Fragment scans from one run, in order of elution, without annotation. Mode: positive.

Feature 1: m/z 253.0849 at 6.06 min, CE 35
ProductMz	Intensity
123.0892	71
147.1850	87
151.0141	306
165.0410	72
175.1861	64
177.0344	71
178.9699	74
193.1497	93
195.1633	67
197.0882	143
206.9648	175
208.1099	185
212.0572	583
217.1293	97
225.1937	308
235.1402	999

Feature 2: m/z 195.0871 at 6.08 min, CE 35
ProductMz	Intensity
88.9169	94
133.0409	65
138.0317	999
151.0788	43
167.0402	44
177.1333	278

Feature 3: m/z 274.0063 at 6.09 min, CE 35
ProductMz	Intensity
104.8852	95
128.8742	173
147.9254	169
149.0119	139
168.8064	130
174.9367	140
201.1120	299
203.1031	258
211.1516	123
213.1815	109
217.2064	117
227.0519	281
228.0353	720
229.1238	204
231.0680	117
233.0135	179
238.0940	421
246.1494	391
250.0986	100
255.0906	428
256.0822	999
256.9566	166

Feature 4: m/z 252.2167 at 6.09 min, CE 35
ProductMz	Intensity
90.1068	61
151.0931	159
207.1709	999
210.8899	328
216.1654	41
223.9479	62
234.0196	349
235.0050	60
237.8963	43

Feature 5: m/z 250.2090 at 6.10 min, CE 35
ProductMz	Intensity
100.8560	80
115.0900	351
116.0830	252
117.8650	50
129.0105	54
136.1574	187
144.1615	42
153.0436	40
173.0535	335
174.0026	979
176.1504	85
180.1279	113
204.0351	124
207.0405	127
208.9508	999
222.1326	167
223.0495	86
226.9371	256
232.0185	604
232.9911	82

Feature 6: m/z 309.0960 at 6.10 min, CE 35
ProductMz	Intensity
96.9612	68
127.0083	999
146.9321	250
164.9075	280
171.0349	187
174.8197	113
181.0123	105
201.2251	73
202.9987	127
217.0130	129
231.1618	92
243.1849	179
250.0308	74
251.1794	192
263.0786	205
265.1587	97
267.2618	124
268.0511	102
273.0727	84
281.1038	128
287.7730	83
290.9988	636

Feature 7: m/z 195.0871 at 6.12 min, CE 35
ProductMz	Intensity
89.0286	86
133.0238	87
138.0036	999
149.0611	47
151.0711	49
167.1151	53
177.0783	206

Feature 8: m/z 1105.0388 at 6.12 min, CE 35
ProductMz	Intensity
1069.0137	999

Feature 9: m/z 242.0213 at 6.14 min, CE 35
ProductMz	Intensity
82.9500	68
109.0611	46
123.0370	47
128.0287	52
139.0439	41
149.1700	78
154.1775	109
171.1460	79
180.9318	48
182.1707	156
183.1400	107
196.1684	205
197.0747	75
199.9566	143
200.9668	999
210.2278	53
213.8703	290
220.9772	67
224.1767	410
224.9265	93

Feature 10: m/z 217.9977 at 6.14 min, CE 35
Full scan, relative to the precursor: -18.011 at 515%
ProductMz	Intensity
142.9347	42
155.0717	105
161.0624	43
171.0715	131
172.0761	431
173.2228	133
174.0822	168
174.8974	45
176.8441	532
189.0201	112
190.0889	123
199.0223	290
200.0049	999
202.0263	475
203.1068	162

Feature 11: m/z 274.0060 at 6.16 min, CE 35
ProductMz	Intensity
120.8354	185
136.1757	122
144.9098	169
149.1262	241
162.9567	106
165.0616	123
176.0645	121
199.2299	150
201.0799	412
203.2211	133
211.0226	133
213.1331	223
221.1149	109
228.0504	380
230.0507	400
232.8846	999
246.1573	274
252.9485	287
255.2561	603
256.0008	406
256.9753	122
259.3006	131

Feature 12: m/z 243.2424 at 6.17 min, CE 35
ProductMz	Intensity
124.9998	50
145.0560	41
147.1281	46
159.0794	72
183.0664	326
184.0899	55
187.0959	63
196.9633	338
198.1465	312
199.0353	55
200.8569	293
202.0264	722
206.9543	235
207.7606	46
215.0794	230
224.9809	999
225.9730	80

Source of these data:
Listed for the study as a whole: Petroselinum crispum, blank sample
Mass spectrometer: LTQ-FT (Thermo Fisher Scientific)
This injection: tissue: shoot; cultivar: Paramount; organism: Petroselinum crispum
Dataset: LC-MS analysis of parsley
